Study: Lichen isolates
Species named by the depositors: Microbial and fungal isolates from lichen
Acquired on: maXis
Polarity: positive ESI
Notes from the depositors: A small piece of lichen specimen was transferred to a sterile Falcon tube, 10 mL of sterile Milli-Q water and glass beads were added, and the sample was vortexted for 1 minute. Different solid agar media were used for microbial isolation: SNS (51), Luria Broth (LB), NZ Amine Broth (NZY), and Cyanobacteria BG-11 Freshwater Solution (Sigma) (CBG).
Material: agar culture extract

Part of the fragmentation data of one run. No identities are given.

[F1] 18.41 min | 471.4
    {471.4, 100%}
    {471.1, 6%}
    {469.4, 12%}
    {469.3, 15%}
    {400.5, 7%}
    {382.9, 6%}
    {319.2, 6%}
    {317.0, 6%}
    {309.4, 6%}
    {300.0, 7%}
    {294.7, 6%}
    {252.4, 5%}
    {239.1, 6%}
    {210.6, 6%}
    {187.2, 8%}
    {123.1, 6%}
    {113.4, 6%}
    {56.3, 7%}

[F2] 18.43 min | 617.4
    {617.4, 100%}
    {615.6, 9%}
    {615.5, 14%}
    {613.9, 7%}
    {572.3, 5%}
    {571.4, 5%}
    {547.4, 6%}
    {516.2, 5%}
    {445.8, 5%}
    {441.3, 5%}
    {406.1, 6%}
    {389.2, 6%}
    {357.1, 5%}
    {339.3, 5%}
    {278.2, 5%}
    {219.1, 5%}
    {217.1, 5%}
    {199.1, 5%}

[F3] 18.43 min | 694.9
    {694.9, 100%}
    {694.6, 6%}
    {693.0, 5%}
    {692.6, 10%}
    {692.5, 31%}
    {691.5, 33%}
    {691.3, 5%}
    {690.6, 6%}
    {675.5, 6%}
    {673.6, 5%}
    {522.9, 6%}
    {480.3, 6%}
    {472.5, 6%}
    {456.8, 9%}
    {442.3, 6%}
    {283.3, 5%}
    {166.1, 7%}
    {117.1, 6%}

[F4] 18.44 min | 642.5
    {642.5, 100%}
    {642.4, 57%}
    {640.6, 40%}
    {640.6, 45%}
    {639.4, 55%}
    {638.6, 38%}
    {621.4, 40%}
    {611.4, 39%}
    {514.4, 43%}
    {475.1, 42%}
    {389.7, 40%}
    {318.9, 49%}
    {290.2, 49%}
    {283.3, 40%}
    {243.2, 39%}
    {227.0, 43%}
    {198.0, 40%}
    {159.0, 40%}

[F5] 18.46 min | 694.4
    {694.4, 100%}
    {692.5, 17%}
    {692.2, 6%}
    {691.8, 5%}
    {691.6, 10%}
    {691.4, 15%}
    {690.5, 6%}
    {569.3, 7%}
    {551.5, 9%}
    {431.7, 5%}
    {396.3, 6%}
    {300.7, 5%}
    {274.0, 6%}
    {256.2, 5%}
    {226.9, 7%}
    {133.1, 10%}
    {125.0, 6%}
    {51.7, 6%}

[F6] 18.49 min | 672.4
    {672.4, 100%}
    {670.5, 7%}
    {670.4, 9%}
    {669.6, 6%}
    {669.4, 6%}
    {641.4, 10%}
    {603.4, 8%}
    {535.5, 8%}
    {502.3, 5%}
    {463.7, 6%}
    {401.9, 11%}
    {371.1, 5%}
    {337.1, 5%}
    {263.1, 5%}
    {248.1, 5%}
    {229.8, 5%}
    {217.1, 6%}
    {159.0, 8%}

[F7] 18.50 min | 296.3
    {296.3, 100%}
    {265.2, 8%}
    {241.2, 9%}
    {240.2, 30%}
    {226.2, 21%}
    {224.9, 7%}
    {212.2, 21%}
    {198.2, 22%}
    {196.7, 7%}
    {184.2, 31%}
    {170.2, 17%}
    {159.9, 7%}
    {156.1, 10%}
    {134.1, 7%}
    {125.1, 7%}
    {114.1, 11%}
    {111.1, 22%}
    {97.1, 7%}

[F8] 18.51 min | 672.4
    {672.4, 100%}
    {672.2, 5%}
    {670.4, 5%}
    {670.4, 5%}
    {669.5, 7%}
    {662.4, 5%}
    {628.5, 5%}
    {615.2, 6%}
    {603.4, 8%}
    {576.7, 6%}
    {540.9, 5%}
    {424.4, 6%}
    {389.4, 5%}
    {329.2, 5%}
    {298.3, 5%}
    {280.1, 6%}
    {233.2, 5%}
    {178.1, 5%}

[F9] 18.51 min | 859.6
    {859.2, 14%}
    {857.2, 25%}
    {855.2, 13%}
    {855.2, 15%}
    {719.7, 13%}
    {499.3, 14%}
    {469.3, 13%}
    {442.3, 37%}
    {441.3, 100%}
    {440.3, 12%}
    {439.3, 15%}
    {439.1, 13%}
    {419.2, 11%}
    {383.3, 12%}
    {376.3, 11%}
    {366.2, 12%}
    {325.8, 12%}
    {308.2, 11%}

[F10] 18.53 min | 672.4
    {672.8, 6%}
    {672.4, 100%}
    {672.3, 6%}
    {670.9, 6%}
    {670.4, 7%}
    {669.9, 17%}
    {668.8, 7%}
    {654.5, 6%}
    {607.4, 6%}
    {568.2, 6%}
    {498.9, 6%}
    {386.2, 6%}
    {364.9, 6%}
    {359.2, 6%}
    {343.2, 8%}
    {246.1, 7%}
    {133.1, 6%}
    {111.1, 6%}

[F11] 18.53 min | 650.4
    {650.4, 100%}
    {648.6, 8%}
    {648.4, 10%}
    {647.9, 8%}
    {647.4, 24%}
    {573.5, 9%}
    {515.4, 8%}
    {513.8, 7%}
    {496.8, 9%}
    {441.4, 8%}
    {409.2, 9%}
    {265.2, 13%}
    {233.1, 8%}
    {217.1, 11%}
    {200.9, 8%}
    {190.2, 8%}
    {189.1, 7%}
    {157.0, 8%}

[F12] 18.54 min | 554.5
    {554.4, 98%}
    {552.3, 34%}
    {537.4, 100%}
    {532.1, 33%}
    {512.5, 37%}
    {490.3, 33%}
    {483.8, 35%}
    {341.0, 36%}
    {327.2, 38%}
    {299.2, 35%}
    {289.6, 46%}
    {282.9, 33%}
    {261.1, 37%}
    {257.1, 33%}
    {237.1, 37%}
    {191.0, 30%}
    {145.9, 30%}
    {133.1, 35%}

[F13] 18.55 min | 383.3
    {383.3, 100%}
    {379.4, 1%}
    {373.0, 1%}
    {364.9, 1%}
    {285.7, 1%}
    {277.5, 1%}
    {268.8, 1%}
    {241.4, 1%}
    {237.5, 1%}
    {236.0, 1%}
    {195.1, 1%}
    {183.5, 1%}
    {181.9, 1%}
    {176.1, 1%}
    {170.6, 1%}
    {159.1, 1%}
    {142.6, 1%}
    {113.4, 1%}

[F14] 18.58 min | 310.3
    {310.3, 100%}
    {304.5, 3%}
    {269.3, 8%}
    {268.3, 17%}
    {267.3, 4%}
    {246.6, 3%}
    {226.2, 4%}
    {226.1, 4%}
    {213.8, 5%}
    {184.2, 6%}
    {176.0, 3%}
    {170.2, 6%}
    {162.0, 4%}
    {143.1, 3%}
    {130.0, 3%}
    {97.1, 3%}
    {65.9, 4%}
    {45.0, 3%}

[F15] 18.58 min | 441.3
    {441.4, 9%}
    {441.3, 100%}
    {439.4, 12%}
    {439.4, 9%}
    {439.3, 7%}
    {438.4, 7%}
    {438.2, 20%}
    {424.3, 8%}
    {421.4, 10%}
    {345.7, 7%}
    {339.3, 17%}
    {337.2, 8%}
    {315.2, 15%}
    {248.1, 8%}
    {237.0, 7%}
    {209.9, 9%}
    {175.0, 7%}
    {85.1, 7%}

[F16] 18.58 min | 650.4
    {650.4, 100%}
    {648.4, 22%}
    {647.9, 7%}
    {647.4, 16%}
    {573.1, 8%}
    {540.7, 7%}
    {476.4, 8%}
    {365.2, 10%}
    {340.3, 7%}
    {339.3, 43%}
    {305.2, 7%}
    {302.9, 7%}
    {292.9, 8%}
    {243.9, 7%}
    {236.2, 7%}
    {217.1, 17%}
    {163.1, 7%}
    {153.1, 8%}

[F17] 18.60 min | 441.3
    {441.6, 7%}
    {441.3, 100%}
    {441.1, 6%}
    {439.4, 7%}
    {439.3, 7%}
    {439.2, 9%}
    {426.4, 6%}
    {383.3, 5%}
    {377.1, 6%}
    {340.3, 10%}
    {339.3, 7%}
    {303.3, 5%}
    {227.0, 6%}
    {158.2, 6%}
    {155.1, 6%}
    {150.3, 6%}
    {122.1, 6%}
    {109.1, 6%}

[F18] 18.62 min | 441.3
    {441.3, 100%}
    {439.3, 8%}
    {438.8, 5%}
    {438.3, 5%}
    {418.7, 5%}
    {361.2, 5%}
    {360.5, 5%}
    {346.8, 5%}
    {346.7, 5%}
    {339.3, 11%}
    {267.3, 5%}
    {267.0, 5%}
    {219.1, 4%}
    {213.1, 5%}
    {195.0, 5%}
    {187.8, 6%}
    {175.1, 5%}
    {169.1, 5%}

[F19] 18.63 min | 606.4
    {606.4, 100%}
    {604.4, 14%}
    {603.4, 13%}
    {569.4, 5%}
    {555.9, 5%}
    {540.4, 6%}
    {488.8, 5%}
    {469.3, 5%}
    {370.4, 5%}
    {289.5, 6%}
    {269.9, 5%}
    {249.9, 5%}
    {243.9, 5%}
    {182.0, 6%}
    {174.1, 5%}
    {173.1, 11%}
    {170.2, 6%}
    {143.1, 6%}

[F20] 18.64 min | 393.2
    {393.3, 6%}
    {393.2, 100%}
    {393.1, 5%}
    {392.9, 5%}
    {391.3, 5%}
    {386.8, 5%}
    {337.9, 5%}
    {304.3, 7%}
    {265.9, 6%}
    {259.1, 5%}
    {237.2, 5%}
    {235.9, 5%}
    {225.1, 5%}
    {219.2, 6%}
    {195.5, 6%}
    {185.1, 6%}
    {170.6, 5%}
    {149.0, 6%}

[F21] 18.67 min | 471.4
    {471.4, 100%}
    {469.3, 17%}
    {469.3, 19%}
    {468.3, 13%}
    {358.6, 12%}
    {333.9, 11%}
    {306.1, 11%}
    {266.0, 10%}
    {264.2, 12%}
    {241.1, 9%}
    {238.1, 12%}
    {219.2, 8%}
    {216.1, 9%}
    {201.0, 10%}
    {183.2, 9%}
    {183.1, 11%}
    {135.0, 10%}
    {130.0, 11%}

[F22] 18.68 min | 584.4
    {584.4, 100%}
    {582.4, 14%}
    {581.9, 7%}
    {581.4, 7%}
    {581.0, 8%}
    {559.3, 7%}
    {500.4, 7%}
    {500.3, 6%}
    {498.9, 10%}
    {444.3, 7%}
    {413.9, 7%}
    {349.9, 7%}
    {337.1, 7%}
    {237.1, 8%}
    {221.1, 7%}
    {155.6, 7%}
    {124.1, 7%}
    {79.6, 9%}

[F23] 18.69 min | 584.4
    {584.5, 6%}
    {584.4, 100%}
    {584.3, 4%}
    {584.2, 4%}
    {582.7, 4%}
    {582.4, 13%}
    {581.9, 4%}
    {581.4, 4%}
    {581.4, 4%}
    {573.9, 4%}
    {495.8, 4%}
    {491.4, 4%}
    {456.4, 4%}
    {217.1, 4%}
    {199.1, 8%}
    {196.2, 4%}
    {177.1, 5%}
    {130.0, 4%}

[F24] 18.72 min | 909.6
    {909.6, 100%}
    {732.5, 11%}
    {593.5, 10%}
    {551.3, 10%}
    {487.3, 11%}
    {481.4, 10%}
    {480.1, 11%}
    {455.3, 12%}
    {339.3, 11%}
    {315.1, 10%}
    {309.0, 9%}
    {255.2, 9%}
    {245.9, 9%}
    {227.0, 14%}
    {225.0, 11%}
    {193.1, 11%}
    {162.1, 10%}
    {53.0, 11%}

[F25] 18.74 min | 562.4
    {562.4, 100%}
    {560.6, 6%}
    {560.4, 10%}
    {560.4, 8%}
    {559.4, 18%}
    {559.1, 10%}
    {551.4, 10%}
    {525.4, 6%}
    {479.3, 9%}
    {393.1, 6%}
    {371.2, 8%}
    {283.3, 7%}
    {217.1, 6%}
    {192.7, 6%}
    {189.1, 7%}
    {185.0, 7%}
    {182.9, 8%}
    {152.0, 6%}

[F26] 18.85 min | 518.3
    {518.4, 8%}
    {518.3, 100%}
    {516.4, 14%}
    {515.4, 22%}
    {507.9, 9%}
    {497.4, 7%}
    {481.3, 8%}
    {477.3, 7%}
    {362.2, 8%}
    {352.7, 8%}
    {317.9, 9%}
    {281.1, 7%}
    {244.0, 8%}
    {229.8, 9%}
    {222.6, 9%}
    {178.2, 8%}
    {155.6, 8%}
    {80.0, 8%}

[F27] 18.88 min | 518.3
    {518.6, 5%}
    {518.5, 4%}
    {518.3, 100%}
    {516.4, 8%}
    {516.4, 8%}
    {516.3, 4%}
    {515.9, 6%}
    {515.4, 11%}
    {515.4, 12%}
    {453.2, 4%}
    {395.2, 4%}
    {383.5, 4%}
    {323.9, 5%}
    {313.3, 4%}
    {250.1, 4%}
    {243.2, 4%}
    {221.6, 4%}
    {166.1, 4%}

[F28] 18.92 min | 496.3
    {496.3, 100%}
    {494.8, 4%}
    {494.7, 4%}
    {494.6, 5%}
    {494.4, 4%}
    {477.4, 6%}
    {456.3, 6%}
    {455.3, 9%}
    {441.3, 4%}
    {432.9, 4%}
    {401.0, 4%}
    {232.1, 4%}
    {228.0, 4%}
    {227.0, 6%}
    {215.1, 4%}
    {175.1, 4%}
    {173.1, 4%}
    {58.9, 4%}

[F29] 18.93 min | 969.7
    {969.8, 6%}
    {969.7, 100%}
    {966.7, 8%}
    {800.5, 6%}
    {744.4, 5%}
    {673.6, 6%}
    {615.5, 8%}
    {586.9, 7%}
    {584.9, 6%}
    {574.7, 6%}
    {438.0, 6%}
    {405.3, 5%}
    {359.0, 6%}
    {347.1, 5%}
    {337.1, 5%}
    {289.1, 6%}
    {266.0, 6%}
    {135.1, 6%}

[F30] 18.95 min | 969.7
    {969.7, 100%}
    {967.6, 9%}
    {966.5, 5%}
    {695.3, 5%}
    {615.5, 7%}
    {546.6, 5%}
    {519.4, 5%}
    {476.7, 5%}
    {465.1, 5%}
    {456.9, 5%}
    {406.9, 6%}
    {353.1, 6%}
    {331.2, 5%}
    {309.0, 5%}
    {275.1, 5%}
    {238.8, 7%}
    {233.9, 5%}
    {146.1, 5%}

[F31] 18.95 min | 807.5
    {807.5, 100%}
    {805.7, 9%}
    {764.6, 9%}
    {725.6, 8%}
    {636.9, 9%}
    {577.4, 9%}
    {524.8, 7%}
    {377.0, 9%}
    {376.3, 8%}
    {375.3, 7%}
    {371.2, 8%}
    {269.0, 7%}
    {266.0, 9%}
    {227.9, 8%}
    {214.1, 8%}
    {184.9, 8%}
    {160.8, 12%}
    {146.1, 8%}

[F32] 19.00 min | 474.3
    {474.7, 5%}
    {474.5, 4%}
    {474.3, 100%}
    {472.3, 10%}
    {471.8, 4%}
    {471.4, 5%}
    {471.3, 5%}
    {463.4, 5%}
    {449.8, 4%}
    {433.7, 5%}
    {412.2, 4%}
    {391.0, 4%}
    {351.7, 5%}
    {330.2, 5%}
    {221.6, 5%}
    {213.1, 4%}
    {133.1, 4%}
    {111.6, 4%}

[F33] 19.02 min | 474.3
    {474.4, 4%}
    {474.4, 7%}
    {474.3, 100%}
    {472.4, 6%}
    {472.3, 6%}
    {464.3, 5%}
    {405.1, 4%}
    {375.3, 4%}
    {364.9, 5%}
    {354.8, 4%}
    {325.3, 4%}
    {320.2, 5%}
    {306.9, 4%}
    {303.1, 4%}
    {265.2, 5%}
    {214.1, 4%}
    {137.3, 4%}
    {116.1, 4%}

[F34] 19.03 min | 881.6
    {881.8, 3%}
    {881.6, 100%}
    {879.4, 3%}
    {820.7, 5%}
    {811.9, 3%}
    {707.5, 3%}
    {641.5, 3%}
    {585.7, 3%}
    {572.5, 4%}
    {455.3, 9%}
    {450.3, 4%}
    {332.9, 4%}
    {331.2, 4%}
    {329.2, 3%}
    {242.8, 5%}
    {219.1, 3%}
    {217.1, 6%}
    {159.0, 4%}

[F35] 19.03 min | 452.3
    {452.5, 7%}
    {452.5, 10%}
    {452.4, 6%}
    {452.3, 100%}
    {452.2, 7%}
    {437.2, 8%}
    {422.2, 6%}
    {372.3, 7%}
    {351.2, 9%}
    {329.2, 12%}
    {318.4, 8%}
    {315.1, 6%}
    {314.3, 7%}
    {263.2, 6%}
    {238.1, 7%}
    {228.2, 7%}
    {211.0, 7%}
    {137.1, 7%}

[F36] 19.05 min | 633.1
    {633.5, 25%}
    {633.4, 17%}
    {633.4, 7%}
    {633.2, 100%}
    {631.4, 34%}
    {629.5, 7%}
    {598.4, 6%}
    {586.5, 7%}
    {582.4, 7%}
    {538.6, 7%}
    {515.8, 6%}
    {455.3, 7%}
    {385.2, 6%}
    {371.1, 10%}
    {331.2, 7%}
    {194.0, 7%}
    {186.1, 6%}
    {173.1, 9%}

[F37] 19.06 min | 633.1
    {633.5, 3%}
    {633.4, 5%}
    {633.3, 2%}
    {633.2, 100%}
    {631.5, 3%}
    {631.4, 8%}
    {630.4, 2%}
    {438.8, 2%}
    {373.1, 2%}
    {344.7, 2%}
    {237.1, 2%}
    {235.2, 2%}
    {233.2, 2%}
    {185.1, 2%}
    {173.1, 2%}
    {173.1, 2%}
    {147.1, 2%}
    {146.1, 2%}

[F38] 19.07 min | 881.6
    {881.8, 3%}
    {881.6, 100%}
    {879.8, 3%}
    {829.7, 2%}
    {689.9, 2%}
    {579.7, 2%}
    {540.6, 2%}
    {455.3, 4%}
    {449.3, 2%}
    {445.4, 2%}
    {346.3, 2%}
    {322.3, 3%}
    {289.2, 2%}
    {283.0, 3%}
    {217.1, 4%}
    {149.1, 2%}
    {108.5, 2%}
    {104.2, 2%}

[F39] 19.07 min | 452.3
    {452.3, 100%}
    {450.3, 5%}
    {441.3, 5%}
    {419.4, 5%}
    {399.9, 5%}
    {399.0, 5%}
    {393.0, 5%}
    {392.3, 6%}
    {373.2, 5%}
    {350.4, 5%}
    {315.2, 4%}
    {254.7, 6%}
    {232.1, 4%}
    {171.0, 5%}
    {157.2, 5%}
    {154.8, 5%}
    {131.1, 6%}
    {91.9, 5%}

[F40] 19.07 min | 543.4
    {543.4, 100%}
    {541.9, 15%}
    {541.4, 9%}
    {541.2, 9%}
    {540.9, 11%}
    {540.4, 17%}
    {493.8, 8%}
    {473.1, 9%}
    {467.8, 9%}
    {458.1, 10%}
    {441.3, 11%}
    {351.6, 9%}
    {350.1, 8%}
    {339.2, 11%}
    {233.0, 9%}
    {217.1, 13%}
    {201.9, 9%}
    {149.1, 10%}

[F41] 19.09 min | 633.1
    {633.5, 8%}
    {633.2, 100%}
    {633.0, 5%}
    {631.5, 4%}
    {631.4, 25%}
    {614.2, 3%}
    {602.7, 3%}
    {599.6, 3%}
    {582.8, 3%}
    {375.3, 3%}
    {373.1, 3%}
    {360.0, 3%}
    {359.2, 3%}
    {302.7, 3%}
    {299.1, 3%}
    {229.6, 3%}
    {225.7, 3%}
    {159.0, 3%}

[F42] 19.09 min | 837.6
    {837.7, 4%}
    {837.6, 100%}
    {837.3, 2%}
    {835.6, 3%}
    {834.8, 2%}
    {834.6, 2%}
    {822.5, 3%}
    {811.0, 2%}
    {728.9, 2%}
    {580.5, 2%}
    {562.8, 2%}
    {534.9, 2%}
    {513.4, 2%}
    {457.3, 2%}
    {422.1, 2%}
    {265.9, 2%}
    {145.1, 2%}
    {108.0, 2%}

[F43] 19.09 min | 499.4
    {499.4, 100%}
    {497.8, 15%}
    {497.4, 8%}
    {496.8, 13%}
    {496.3, 17%}
    {483.0, 9%}
    {456.3, 33%}
    {455.3, 30%}
    {428.3, 8%}
    {384.2, 8%}
    {359.2, 10%}
    {349.2, 8%}
    {282.2, 8%}
    {266.0, 13%}
    {257.1, 11%}
    {226.9, 8%}
    {207.1, 8%}
    {101.0, 11%}

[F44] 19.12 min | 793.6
    {793.7, 9%}
    {793.6, 100%}
    {791.7, 9%}
    {791.7, 7%}
    {791.2, 4%}
    {703.3, 4%}
    {679.1, 4%}
    {662.4, 4%}
    {649.5, 4%}
    {630.7, 4%}
    {599.0, 4%}
    {451.0, 4%}
    {445.3, 4%}
    {385.0, 4%}
    {349.2, 4%}
    {320.9, 4%}
    {237.1, 4%}
    {164.7, 4%}

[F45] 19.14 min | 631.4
    {631.5, 18%}
    {631.4, 100%}
    {628.4, 10%}
    {628.4, 10%}
    {627.9, 10%}
    {627.5, 10%}
    {611.7, 14%}
    {463.2, 10%}
    {416.6, 14%}
    {372.1, 10%}
    {371.2, 12%}
    {327.8, 11%}
    {299.2, 12%}
    {272.7, 11%}
    {173.1, 11%}
    {171.1, 11%}
    {136.0, 11%}
    {73.9, 10%}

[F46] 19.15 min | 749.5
    {749.5, 100%}
    {607.5, 9%}
    {605.9, 9%}
    {582.1, 8%}
    {550.9, 9%}
    {533.4, 10%}
    {470.1, 10%}
    {469.3, 8%}
    {402.3, 9%}
    {365.2, 8%}
    {362.2, 9%}
    {339.2, 11%}
    {337.1, 10%}
    {224.9, 9%}
    {215.1, 10%}
    {203.0, 8%}
    {170.1, 9%}
    {81.9, 9%}

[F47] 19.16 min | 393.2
    {393.3, 8%}
    {393.2, 100%}
    {393.1, 5%}
    {392.8, 5%}
    {390.8, 5%}
    {390.3, 6%}
    {371.4, 6%}
    {333.2, 5%}
    {287.7, 7%}
    {279.0, 5%}
    {186.1, 10%}
    {167.1, 6%}
    {149.0, 5%}
    {139.1, 6%}
    {138.1, 5%}
    {129.0, 6%}
    {121.1, 6%}
    {88.4, 5%}

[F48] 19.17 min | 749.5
    {749.5, 100%}
    {746.8, 5%}
    {739.9, 5%}
    {734.7, 5%}
    {635.4, 5%}
    {630.0, 5%}
    {615.5, 6%}
    {569.1, 5%}
    {538.9, 5%}
    {487.8, 6%}
    {351.5, 6%}
    {319.2, 5%}
    {309.2, 5%}
    {220.9, 5%}
    {198.0, 5%}
    {179.5, 6%}
    {177.1, 5%}
    {48.0, 6%}

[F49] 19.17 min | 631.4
    {631.4, 100%}
    {629.7, 8%}
    {629.5, 10%}
    {629.3, 9%}
    {629.3, 8%}
    {617.6, 8%}
    {573.5, 12%}
    {481.3, 7%}
    {442.3, 7%}
    {428.1, 7%}
    {366.4, 7%}
    {329.2, 8%}
    {319.2, 9%}
    {286.0, 7%}
    {272.2, 8%}
    {234.0, 6%}
    {201.1, 8%}
    {193.1, 7%}

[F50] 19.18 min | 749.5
    {749.8, 2%}
    {749.5, 100%}
    {749.3, 3%}
    {747.8, 3%}
    {747.6, 5%}
    {746.2, 2%}
    {745.4, 2%}
    {708.6, 2%}
    {700.3, 2%}
    {636.5, 2%}
    {610.4, 3%}
    {359.2, 2%}
    {335.2, 2%}
    {296.9, 2%}
    {259.1, 3%}
    {227.0, 2%}
    {159.0, 2%}
    {108.1, 3%}

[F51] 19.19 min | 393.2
    {393.2, 100%}
    {391.4, 6%}
    {390.1, 6%}
    {361.3, 6%}
    {347.6, 7%}
    {296.0, 6%}
    {270.3, 6%}
    {267.9, 8%}
    {257.5, 6%}
    {255.1, 6%}
    {218.9, 7%}
    {163.1, 6%}
    {155.6, 6%}
    {142.1, 6%}
    {139.1, 6%}
    {120.0, 7%}
    {90.0, 5%}
    {65.7, 9%}

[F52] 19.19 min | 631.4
    {631.6, 11%}
    {631.4, 100%}
    {629.9, 8%}
    {629.5, 12%}
    {629.4, 9%}
    {628.5, 11%}
    {585.5, 11%}
    {561.3, 8%}
    {549.2, 8%}
    {371.2, 9%}
    {361.1, 8%}
    {273.2, 8%}
    {265.0, 8%}
    {252.4, 9%}
    {249.1, 10%}
    {206.1, 10%}
    {184.9, 9%}
    {173.1, 8%}

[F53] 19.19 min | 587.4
    {587.4, 100%}
    {585.4, 9%}
    {585.3, 9%}
    {584.4, 12%}
    {509.9, 8%}
    {455.3, 8%}
    {436.3, 9%}
    {426.8, 9%}
    {408.1, 10%}
    {403.3, 8%}
    {387.2, 8%}
    {355.3, 8%}
    {337.1, 8%}
    {303.2, 9%}
    {259.3, 10%}
    {179.1, 11%}
    {173.1, 28%}
    {108.0, 9%}

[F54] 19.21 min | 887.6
    {883.8, 13%}
    {883.6, 17%}
    {808.5, 11%}
    {469.3, 12%}
    {459.4, 12%}
    {457.0, 12%}
    {456.3, 33%}
    {455.3, 100%}
    {379.3, 16%}
    {368.0, 12%}
    {352.2, 12%}
    {331.2, 11%}
    {329.2, 12%}
    {315.2, 12%}
    {299.9, 11%}
    {294.9, 12%}
    {261.2, 11%}
    {233.2, 13%}

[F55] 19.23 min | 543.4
    {543.5, 8%}
    {543.4, 100%}
    {541.4, 9%}
    {541.3, 7%}
    {540.9, 10%}
    {540.4, 16%}
    {503.3, 8%}
    {428.8, 7%}
    {346.2, 7%}
    {339.9, 9%}
    {260.9, 10%}
    {217.1, 8%}
    {211.1, 8%}
    {211.1, 7%}
    {185.1, 11%}
    {171.1, 8%}
    {159.1, 8%}
    {154.1, 7%}

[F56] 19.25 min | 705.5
    {705.6, 6%}
    {705.5, 100%}
    {705.2, 2%}
    {703.5, 3%}
    {702.6, 2%}
    {670.4, 2%}
    {620.5, 2%}
    {584.3, 2%}
    {583.5, 2%}
    {455.3, 2%}
    {420.9, 2%}
    {406.3, 3%}
    {356.0, 2%}
    {345.8, 2%}
    {301.0, 2%}
    {228.6, 2%}
    {227.0, 3%}
    {159.0, 3%}

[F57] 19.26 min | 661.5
    {661.6, 8%}
    {661.6, 8%}
    {661.5, 100%}
    {659.5, 13%}
    {659.0, 5%}
    {657.1, 6%}
    {578.9, 5%}
    {547.9, 5%}
    {466.8, 5%}
    {451.9, 5%}
    {444.0, 5%}
    {396.2, 6%}
    {302.2, 5%}
    {252.1, 6%}
    {244.7, 5%}
    {244.2, 5%}
    {136.1, 5%}
    {130.0, 6%}

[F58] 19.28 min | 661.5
    {661.6, 4%}
    {661.5, 100%}
    {661.4, 3%}
    {658.5, 4%}
    {635.4, 3%}
    {619.9, 3%}
    {603.4, 3%}
    {576.7, 2%}
    {520.4, 3%}
    {513.3, 3%}
    {503.4, 3%}
    {462.0, 3%}
    {438.2, 3%}
    {341.2, 3%}
    {244.2, 3%}
    {228.1, 3%}
    {217.1, 4%}
    {214.1, 3%}

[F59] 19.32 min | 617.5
    {617.5, 100%}
    {617.1, 3%}
    {615.6, 3%}
    {615.5, 7%}
    {615.4, 3%}
    {614.1, 3%}
    {585.6, 3%}
    {572.3, 3%}
    {529.4, 2%}
    {476.4, 3%}
    {447.3, 2%}
    {410.4, 3%}
    {374.1, 3%}
    {275.2, 3%}
    {231.0, 2%}
    {214.5, 3%}
    {193.2, 3%}
    {158.1, 4%}

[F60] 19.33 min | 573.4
    {573.4, 100%}
    {573.3, 11%}
    {571.4, 21%}
    {570.9, 11%}
    {570.7, 9%}
    {570.0, 9%}
    {563.4, 9%}
    {557.5, 10%}
    {509.8, 10%}
    {509.4, 10%}
    {502.7, 10%}
    {386.0, 13%}
    {368.8, 8%}
    {320.2, 12%}
    {267.0, 10%}
    {261.2, 10%}
    {156.1, 10%}
    {139.4, 9%}

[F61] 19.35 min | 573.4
    {573.5, 4%}
    {573.4, 100%}
    {571.9, 4%}
    {571.3, 4%}
    {564.4, 4%}
    {531.6, 4%}
    {527.4, 5%}
    {520.6, 4%}
    {447.3, 4%}
    {421.2, 4%}
    {356.0, 4%}
    {343.2, 4%}
    {280.3, 4%}
    {261.0, 5%}
    {211.7, 4%}
    {209.0, 4%}
    {187.1, 5%}
    {131.7, 4%}

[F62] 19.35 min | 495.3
    {495.3, 74%}
    {493.7, 20%}
    {493.2, 16%}
    {492.2, 16%}
    {459.3, 15%}
    {457.3, 19%}
    {456.3, 30%}
    {455.3, 100%}
    {424.2, 16%}
    {419.4, 16%}
    {370.0, 15%}
    {359.2, 19%}
    {325.1, 17%}
    {288.9, 18%}
    {239.1, 19%}
    {231.1, 21%}
    {217.1, 15%}
    {200.5, 17%}

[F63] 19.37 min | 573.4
    {573.4, 100%}
    {573.3, 3%}
    {573.2, 2%}
    {571.4, 3%}
    {571.0, 3%}
    {570.4, 4%}
    {518.3, 2%}
    {508.9, 2%}
    {508.0, 3%}
    {482.3, 2%}
    {452.3, 3%}
    {421.2, 2%}
    {386.0, 3%}
    {371.2, 3%}
    {342.4, 2%}
    {214.1, 3%}
    {185.1, 2%}
    {130.0, 4%}

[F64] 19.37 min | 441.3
    {441.3, 38%}
    {441.3, 100%}
    {439.4, 8%}
    {439.4, 12%}
    {425.5, 9%}
    {421.4, 22%}
    {308.2, 9%}
    {306.2, 8%}
    {283.9, 8%}
    {263.1, 10%}
    {251.1, 8%}
    {249.1, 9%}
    {244.6, 9%}
    {235.2, 8%}
    {221.1, 8%}
    {185.1, 10%}
    {139.1, 8%}
    {131.1, 8%}

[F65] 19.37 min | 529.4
    {529.4, 100%}
    {529.3, 8%}
    {529.0, 5%}
    {527.3, 7%}
    {526.3, 6%}
    {494.8, 5%}
    {469.3, 5%}
    {457.9, 5%}
    {431.0, 7%}
    {417.2, 5%}
    {395.9, 6%}
    {378.2, 7%}
    {362.1, 5%}
    {346.0, 5%}
    {248.8, 6%}
    {176.1, 6%}
    {155.0, 5%}
    {66.6, 6%}

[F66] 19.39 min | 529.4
    {529.4, 100%}
    {527.3, 3%}
    {527.1, 4%}
    {526.8, 4%}
    {511.4, 3%}
    {480.5, 3%}
    {459.3, 3%}
    {425.0, 3%}
    {410.6, 3%}
    {303.1, 3%}
    {289.1, 3%}
    {289.1, 3%}
    {281.0, 3%}
    {234.0, 3%}
    {227.0, 4%}
    {209.1, 3%}
    {197.0, 3%}
    {137.1, 3%}

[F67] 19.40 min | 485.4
    {485.4, 100%}
    {485.3, 19%}
    {483.8, 10%}
    {483.4, 7%}
    {483.3, 16%}
    {483.3, 11%}
    {482.8, 8%}
    {482.3, 8%}
    {445.3, 7%}
    {442.3, 13%}
    {441.3, 16%}
    {352.3, 8%}
    {329.1, 9%}
    {268.9, 11%}
    {204.7, 7%}
    {171.1, 8%}
    {159.1, 7%}
    {115.3, 8%}

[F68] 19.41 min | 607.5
    {607.5, 12%}
    {605.5, 15%}
    {591.5, 12%}
    {430.7, 11%}
    {401.9, 10%}
    {319.0, 10%}
    {268.0, 9%}
    {237.0, 10%}
    {229.1, 9%}
    {217.1, 10%}
    {217.1, 13%}
    {213.0, 13%}
    {177.6, 10%}
    {174.1, 11%}
    {173.1, 100%}
    {122.4, 10%}
    {108.1, 12%}
    {52.9, 11%}

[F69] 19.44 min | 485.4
    {485.7, 3%}
    {485.4, 100%}
    {483.8, 2%}
    {483.4, 5%}
    {483.3, 10%}
    {482.8, 3%}
    {482.3, 4%}
    {477.7, 3%}
    {464.4, 3%}
    {443.3, 3%}
    {441.3, 7%}
    {434.6, 3%}
    {417.7, 3%}
    {365.4, 3%}
    {312.8, 3%}
    {303.7, 2%}
    {185.1, 3%}
    {169.1, 3%}

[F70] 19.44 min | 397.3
    {397.3, 100%}
    {395.2, 6%}
    {382.3, 5%}
    {381.3, 5%}
    {379.3, 6%}
    {346.9, 6%}
    {335.2, 5%}
    {317.3, 6%}
    {316.7, 5%}
    {265.2, 5%}
    {238.8, 6%}
    {233.0, 6%}
    {210.1, 6%}
    {186.0, 5%}
    {170.2, 5%}
    {144.1, 5%}
    {111.6, 5%}
    {84.6, 6%}

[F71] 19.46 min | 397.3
    {397.4, 17%}
    {397.3, 100%}
    {397.2, 7%}
    {382.3, 7%}
    {379.3, 7%}
    {379.2, 7%}
    {348.3, 8%}
    {338.1, 6%}
    {332.5, 7%}
    {329.2, 7%}
    {323.8, 7%}
    {304.3, 7%}
    {249.7, 8%}
    {222.9, 7%}
    {214.7, 10%}
    {181.4, 9%}
    {179.9, 7%}
    {134.2, 9%}

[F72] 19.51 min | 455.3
    {455.3, 100%}
    {453.4, 8%}
    {453.3, 5%}
    {453.2, 5%}
    {440.5, 5%}
    {413.1, 7%}
    {412.3, 5%}
    {396.4, 8%}
    {371.4, 5%}
    {349.6, 6%}
    {318.1, 5%}
    {317.9, 5%}
    {294.4, 5%}
    {234.2, 5%}
    {173.1, 6%}
    {169.0, 6%}
    {130.0, 6%}
    {74.3, 5%}

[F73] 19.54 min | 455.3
    {455.3, 100%}
    {453.8, 6%}
    {453.4, 5%}
    {453.3, 7%}
    {452.2, 5%}
    {425.9, 5%}
    {366.3, 6%}
    {359.3, 5%}
    {324.9, 6%}
    {323.9, 5%}
    {317.2, 5%}
    {315.2, 5%}
    {306.3, 5%}
    {304.1, 5%}
    {293.3, 6%}
    {256.6, 6%}
    {199.2, 5%}
    {118.1, 5%}

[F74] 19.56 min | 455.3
    {455.4, 22%}
    {455.3, 100%}
    {453.2, 6%}
    {452.5, 6%}
    {452.4, 5%}
    {451.1, 11%}
    {442.1, 6%}
    {439.4, 6%}
    {426.8, 5%}
    {413.3, 7%}
    {401.1, 6%}
    {358.3, 5%}
    {351.2, 5%}
    {349.2, 6%}
    {328.3, 6%}
    {191.4, 6%}
    {191.1, 6%}
    {136.1, 6%}
